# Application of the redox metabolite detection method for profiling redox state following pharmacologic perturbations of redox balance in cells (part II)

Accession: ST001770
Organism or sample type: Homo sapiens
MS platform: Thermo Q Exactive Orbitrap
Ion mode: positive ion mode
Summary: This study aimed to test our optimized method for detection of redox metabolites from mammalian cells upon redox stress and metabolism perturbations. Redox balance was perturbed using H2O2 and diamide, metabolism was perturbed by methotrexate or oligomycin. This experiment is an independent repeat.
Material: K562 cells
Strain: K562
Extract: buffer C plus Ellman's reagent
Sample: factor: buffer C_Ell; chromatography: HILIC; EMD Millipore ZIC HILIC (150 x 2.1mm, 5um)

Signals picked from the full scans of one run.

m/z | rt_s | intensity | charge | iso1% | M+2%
217.082 | 448 | 1.0e5 | - | - | -
788.611 | 448 | 9.1e4 | - | - | -
304.247 | 448 | 8.7e4 | - | - | -
582.271 | 448 | 7.6e4 | - | - | -
440.942 | 448 | 7.5e4 | - | - | -
193.094 | 450 | 2.8e5 | - | - | -
146.980 | 450 | 1.7e5 | - | - | -
448.362 | 450 | 1.5e5 | - | - | -
273.107 | 450 | 1.4e5 | - | - | -
260.196 | 450 | 1.1e5 | - | - | -
440.053 | 450 | 1.0e5 | - | - | -
227.175 | 450 | 1.0e5 | - | - | -
252.095 | 450 | 1.0e5 | - | - | -
158.096 | 450 | 1.0e5 | - | - | -
130.086 | 450 | 9.6e4 | - | - | -
576.409 | 450 | 9.1e4 | - | - | -
150.998 | 450 | 8.5e4 | - | - | -
157.133 | 450 | 7.3e4 | - | - | -
166.107 | 450 | 7.2e4 | - | - | -
126.055 | 450 | 6.4e4 | - | - | -
131.118 | 450 | 5.5e4 | - | - | -
150.076 | 452 | 1.2e5 | - | - | -
195.101 | 452 | 1.1e5 | - | - | -
248.026 | 452 | 1.0e5 | - | - | -
203.183 | 452 | 8.2e4 | - | - | -
374.062 | 452 | 7.9e4 | - | - | -
128.070 | 452 | 7.3e4 | - | - | -
144.138 | 452 | 6.6e4 | - | - | -
148.097 | 454 | 8.2e5 | - | - | -
189.087 | 454 | 2.8e5 | - | - | -
246.040 | 454 | 1.8e5 | - | - | -
161.092 | 454 | 1.6e5 | - | - | -
139.050 | 454 | 1.5e5 | - | - | -
308.133 | 454 | 1.5e5 | - | - | -
285.091 | 454 | 1.3e5 | - | - | -
328.010 | 454 | 1.0e5 | - | - | -
133.061 | 454 | 9.9e4 | - | - | -
610.182 | 454 | 9.5e4 | - | - | -
325.142 | 454 | 9.1e4 | - | - | -
285.199 | 454 | 8.6e4 | - | - | -
